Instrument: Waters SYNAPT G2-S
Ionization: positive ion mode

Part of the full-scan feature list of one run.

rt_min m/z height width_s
3.13 282.130 3.7e2 9
3.13 455.165 3.7e2 6
3.15 305.302 9.3e2 24
3.15 306.131 9.0e2 6
3.15 322.104 6.2e2 8
3.15 388.393 5.8e2 21
3.15 423.195 4.1e2 11
3.15 252.084 3.9e2 7
3.16 272.092 1.1e3 9
3.16 553.292 7.0e2 8
3.16 240.122 6.7e2 13
3.16 297.088 6.1e2 9
3.16 226.107 4.6e2 23
3.16 226.180 4.1e2 23
3.16 274.108 4.0e2 17
3.18 299.159 1.2e3 12
3.18 290.149 8.6e2 17
3.18 281.148 6.5e2 10
3.18 206.046 6.3e2 18
3.18 239.141 4.7e2 8
3.18 187.123 4.6e2 9
3.18 411.195 4.3e2 13
3.18 234.132 3.7e2 9
3.18 285.334 3.7e2 30
3.18 131.086 3.7e2 21
3.20 232.154 1.5e3 17
3.20 193.133 9.6e2 17
3.20 265.154 9.0e2 14
3.20 210.112 7.0e2 18
3.20 225.123 5.0e2 15
3.20 139.123 4.9e2 14
3.20 313.069 4.6e2 6
3.20 199.108 4.3e2 17
3.20 209.152 4.1e2 15
3.20 238.148 4.1e2 9
3.20 293.147 3.8e2 12
3.21 152.057 8.3e2 24
3.21 216.123 5.1e2 10
3.21 254.102 5.0e2 21
3.21 195.112 4.9e2 9
3.23 116.070 1.6e3 34
3.23 190.122 8.8e2 8
3.23 175.148 8.1e2 10
3.23 207.112 7.6e2 17
3.23 224.128 6.9e2 19
3.23 191.106 6.1e2 12
3.23 229.155 6.0e2 11
3.23 174.091 5.9e2 18
3.23 158.096 5.1e2 7
3.23 146.097 4.9e2 18
3.23 233.156 4.7e2 8
3.23 184.028 4.3e2 14
3.23 285.146 3.8e2 13
3.26 148.112 1.4e3 8
3.26 191.118 1.1e3 18
3.26 283.110 1.0e3 16
3.26 256.154 7.2e2 14
3.26 158.027 5.3e2 24
3.26 264.142 4.3e2 22
3.26 763.221 3.7e2 7
3.28 134.096 1.1e3 20
3.28 179.117 6.0e2 9
3.28 233.126 5.0e2 8
3.28 259.095 4.8e2 9
3.28 261.123 4.5e2 22
3.28 182.190 4.4e2 50
3.28 162.091 4.1e2 21
3.28 343.149 3.8e2 29
3.30 165.127 7.6e2 13
3.30 152.107 7.5e2 25
3.30 184.097 4.9e2 50
3.30 285.143 4.3e2 17
3.33 790.151 6.3e2 8
3.33 144.080 4.6e2 24
3.33 130.050 4.5e2 44
3.35 761.228 1.1e3 11
3.35 463.254 7.1e2 7
3.35 836.225 4.9e2 10
3.36 281.080 1.4e3 20
3.36 807.172 1.4e3 17
3.36 527.098 1.1e3 20
3.36 790.141 7.8e2 32
3.36 329.028 4.0e2 12
3.38 477.225 1.9e3 6
3.38 173.165 5.2e2 19
3.40 503.116 7.7e2 31
3.40 167.117 4.1e2 15
3.42 187.006 5.5e2 34
3.42 615.402 4.3e2 14
3.45 374.252 1.6e3 8
3.45 612.183 5.6e2 20
3.45 169.134 4.9e2 10
3.45 401.214 3.8e2 18
3.47 146.117 1.8e3 9
3.47 237.148 1.3e3 11
3.47 319.133 4.7e2 4
3.47 154.122 4.5e2 11
3.47 310.212 4.2e2 11
3.47 532.047 4.0e2 11
3.48 273.075 6.0e2 8
3.48 281.168 4.8e2 5
3.48 329.030 4.8e2 19
3.50 761.218 1.3e3 55
3.50 279.132 8.2e2 10
3.50 519.110 7.8e2 8
3.50 193.099 5.4e2 11
3.50 329.153 4.0e2 28
3.53 182.067 1.5e3 22
3.53 119.049 8.8e2 9
3.53 552.971 6.9e2 23
3.53 236.055 5.8e2 11
3.53 216.122 3.8e2 13
3.53 142.035 3.8e2 12
3.55 268.117 1.1e3 15
3.55 290.990 8.8e2 21
3.55 266.149 7.8e2 11
3.55 194.103 7.4e2 7
3.55 487.505 6.5e2 16
3.55 244.118 5.3e2 25
3.55 297.144 4.7e2 23
3.55 136.076 4.2e2 8
3.56 612.175 4.2e2 10
3.58 322.938 1.7e3 24
3.58 306.964 1.6e3 20
3.58 124.024 1.5e3 45
3.58 284.974 1.4e3 25
3.58 372.237 1.0e3 12
3.58 266.151 8.7e2 9
3.58 229.154 6.8e2 25
3.58 273.048 5.5e2 10
3.58 167.118 5.5e2 10
3.58 305.159 5.4e2 19
3.58 167.082 5.0e2 16
3.58 251.135 4.6e2 22
3.58 267.133 4.4e2 6
3.60 199.063 7.5e2 12
3.60 319.133 5.4e2 17
3.60 324.937 4.3e2 22
3.60 158.414 4.1e2 8
3.60 158.400 3.9e2 6
3.62 190.051 7.0e2 14
3.62 112.112 6.1e2 26
3.62 196.096 5.9e2 18
3.62 515.532 5.8e2 7
3.62 212.056 4.5e2 10
3.63 179.118 1.0e3 17
3.63 125.107 8.2e2 15
3.63 552.972 7.6e2 14
3.63 268.995 5.6e2 23
3.63 610.189 4.4e2 6
3.63 244.098 4.3e2 19
3.63 302.150 3.8e2 15
3.65 505.096 6.6e2 14
3.65 165.066 5.7e2 11
3.65 285.123 5.3e2 16
3.65 151.039 4.6e2 16
3.65 171.041 4.3e2 36
3.67 121.065 5.5e2 25
3.67 181.051 4.1e2 14
3.68 130.065 7.2e2 25
3.68 310.023 6.1e2 32
3.68 532.042 5.7e2 19
3.68 158.080 5.4e2 15
3.68 451.036 5.3e2 19
3.68 548.020 5.1e2 19
3.68 811.071 4.2e2 15
3.68 302.008 4.2e2 16
3.70 544.125 1.4e3 34
3.70 267.059 8.5e2 17
3.70 201.065 7.3e2 25
3.70 263.102 6.5e2 26
3.70 253.154 5.5e2 13
3.70 533.045 4.3e2 5
3.70 235.066 3.8e2 20
3.72 174.149 1.4e3 18
3.72 256.103 1.1e3 13
3.72 135.080 7.1e2 8
3.72 285.145 5.7e2 16
3.72 808.172 5.3e2 11
3.72 179.045 4.7e2 12
3.72 282.144 4.1e2 16
3.72 162.055 4.0e2 8
3.74 264.053 1.6e3 35
3.74 181.086 1.5e3 9
3.74 209.055 1.3e3 13
3.74 568.948 3.9e2 28
3.75 237.148 1.4e3 8
3.75 144.081 1.3e3 11
3.75 191.045 9.3e2 7
3.75 175.149 7.7e2 9
3.75 154.061 6.9e2 20
3.75 245.092 6.6e2 23
3.75 132.044 5.3e2 21
3.75 310.020 4.4e2 12
3.75 197.117 3.7e2 20
3.77 188.034 1.6e3 22
3.77 433.110 1.2e3 8
3.77 177.163 7.4e2 11
3.77 155.045 5.7e2 11
3.77 175.086 4.9e2 16
3.77 335.109 4.5e2 15
3.80 207.047 8.0e2 15
3.80 178.050 7.3e2 25
3.82 160.039 1.3e3 24
3.82 103.054 5.2e2 11
3.82 167.070 3.9e2 24
3.83 151.079 7.4e2 10
3.83 114.091 5.3e2 12
3.83 379.135 4.7e2 10
3.83 266.146 4.6e2 13
3.85 143.030 9.4e2 19
3.85 138.102 4.9e2 8
3.85 493.279 4.2e2 10
3.85 327.067 3.8e2 17
3.87 154.086 8.1e2 27
3.87 203.081 6.8e2 23
3.87 221.091 5.1e2 24
3.90 463.993 5.1e2 10
3.90 144.394 4.3e2 12
3.92 315.227 1.2e3 10
3.92 232.154 9.4e2 10
3.92 146.060 8.3e2 6
3.92 157.076 8.2e2 20
3.92 503.116 6.8e2 6
3.92 323.194 5.4e2 8
3.94 188.070 1.3e3 8
3.94 140.107 8.1e2 5
3.94 144.372 5.5e2 10
3.95 244.079 6.0e2 12
3.95 382.148 5.9e2 10
3.95 186.076 5.1e2 17
3.95 261.179 4.0e2 5
3.97 226.092 1.1e3 12
3.97 299.055 5.9e2 16
3.97 685.211 4.4e2 11
3.97 144.420 4.4e2 20
3.99 242.070 9.3e2 13
3.99 144.276 5.0e2 7
3.99 144.381 4.1e2 8
3.99 144.411 3.9e2 18
4.00 309.178 7.0e2 11
4.00 156.042 6.5e2 11
4.00 144.407 6.1e2 16
4.00 137.071 5.7e2 21
4.00 162.022 5.7e2 17
4.02 261.180 1.1e3 13
4.02 469.052 8.6e2 7
4.02 256.048 8.5e2 14
4.02 267.137 6.8e2 12
4.02 144.399 6.6e2 9
4.02 144.335 4.4e2 13
4.02 200.076 4.2e2 6
4.04 288.199 1.8e3 14
4.04 286.079 7.4e2 12
4.04 144.384 6.0e2 22
4.04 453.078 5.5e2 9
4.04 144.338 4.8e2 13
4.04 144.327 3.9e2 14
4.07 152.057 1.1e3 11
4.07 505.096 8.2e2 13
4.07 144.376 7.1e2 9
4.07 238.092 6.9e2 10
4.07 291.136 6.8e2 9
4.07 227.070 5.8e2 10
4.07 144.180 5.6e2 18
4.07 832.242 5.3e2 7
4.07 133.064 5.3e2 15
4.07 144.357 5.1e2 11
4.07 126.055 4.9e2 18
4.07 237.054 4.2e2 6
4.07 220.081 4.1e2 21
4.07 144.166 4.1e2 7
4.07 215.138 3.9e2 9
4.08 165.054 1.7e3 12
4.08 172.097 1.1e3 12
4.08 134.060 1.0e3 8
4.08 133.103 7.6e2 8
4.08 242.011 7.6e2 9
4.08 144.366 6.9e2 15
4.08 304.047 6.2e2 9
4.08 242.100 6.2e2 8
4.08 144.044 5.8e2 10
4.08 209.117 5.8e2 16
4.08 239.100 5.7e2 8
4.08 156.102 5.7e2 12
4.08 144.389 4.9e2 18
4.08 221.091 4.3e2 11
4.08 333.146 4.2e2 13
4.08 142.086 4.2e2 13
4.08 236.091 4.1e2 11
4.08 144.352 4.0e2 12
4.08 144.204 3.7e2 10
4.10 184.096 1.5e3 12
4.10 149.060 9.1e2 12
4.10 199.074 6.2e2 16
4.10 210.112 5.1e2 12
4.10 207.137 4.3e2 13
4.10 380.132 4.2e2 11
4.10 152.035 3.7e2 14
4.12 102.055 1.2e3 20
4.12 254.150 9.1e2 10
4.12 217.118 8.9e2 11
4.12 189.125 7.4e2 12
4.12 198.075 5.7e2 14
4.14 527.046 8.9e2 11
4.14 135.055 7.3e2 9
4.14 413.999 6.1e2 7
4.14 121.028 5.5e2 11
4.14 414.006 4.3e2 11
4.14 245.149 4.2e2 17
4.14 289.069 4.1e2 13
4.14 183.044 4.1e2 9
4.14 205.122 3.9e2 12
4.15 378.084 8.1e2 11
4.15 144.065 8.1e2 19
4.15 228.098 7.8e2 8
4.15 243.133 7.7e2 10
4.15 132.065 7.6e2 13
4.15 137.059 7.6e2 14
4.15 208.061 7.0e2 12
4.15 231.133 6.5e2 10
4.15 147.044 6.3e2 8
4.15 128.070 5.8e2 17
4.15 175.148 5.3e2 13
4.15 261.144 4.7e2 8
4.15 235.134 4.6e2 10
4.15 116.034 4.3e2 8
4.15 224.092 4.3e2 14
4.15 173.132 4.3e2 11
4.15 121.101 4.2e2 13
4.15 194.066 3.9e2 12
4.15 376.091 3.9e2 9
4.15 204.086 3.8e2 10
4.15 131.085 3.8e2 15
4.17 181.133 1.0e3 10
4.17 153.138 7.5e2 11
4.17 133.031 6.5e2 9
4.17 133.101 5.7e2 14
4.17 448.095 5.6e2 9
4.17 815.589 5.5e2 7
4.17 179.070 4.5e2 12
4.17 539.019 4.4e2 11
4.17 168.065 4.3e2 15
4.17 159.148 4.3e2 5
4.17 128.027 4.2e2 11
4.17 285.147 4.1e2 7
4.19 185.128 6.8e2 7
4.19 124.075 6.0e2 18
4.19 149.096 5.7e2 15
4.19 265.120 5.5e2 11
4.19 417.100 4.3e2 12
4.19 151.112 4.3e2 15
4.19 707.563 4.1e2 7
4.19 147.116 3.9e2 13
4.19 135.116 3.8e2 6
4.20 150.055 1.6e3 11
4.20 148.097 1.5e3 10
4.20 123.044 1.2e3 8
4.20 151.086 1.1e3 6
4.20 125.071 1.1e3 9
4.20 206.102 1.0e3 9
4.20 129.054 8.8e2 12
4.20 283.139 7.9e2 7
4.20 310.128 7.6e2 8
4.20 269.149 7.3e2 12
4.20 138.022 7.2e2 10
4.20 199.108 6.9e2 8
4.20 130.086 6.8e2 10
4.20 435.127 6.7e2 8
4.20 156.032 6.6e2 10
4.20 240.159 6.2e2 10
4.20 130.049 6.0e2 11
4.20 188.091 5.9e2 10
4.20 157.097 5.8e2 9
4.20 158.081 5.7e2 8
4.20 156.065 5.7e2 6
4.20 196.082 5.5e2 14
4.20 789.048 5.3e2 8
4.20 179.118 5.2e2 5
4.20 192.101 5.1e2 6
4.20 107.049 5.0e2 11
4.20 158.129 5.0e2 14
4.20 290.121 5.0e2 5
4.20 281.047 5.0e2 10
4.20 213.123 4.7e2 13
4.20 110.007 4.5e2 9
4.20 763.081 4.3e2 6
4.20 136.076 4.3e2 15
4.20 136.061 4.0e2 8
4.20 174.091 3.8e2 14
4.20 138.091 3.8e2 12
4.22 254.102 1.4e3 5
4.22 477.101 1.4e3 8
4.22 240.108 1.3e3 16
4.22 301.070 1.2e3 8
4.22 163.039 1.1e3 8
4.22 273.075 1.0e3 8
4.22 326.086 9.0e2 10
4.22 511.052 7.3e2 10
4.22 175.108 7.0e2 10
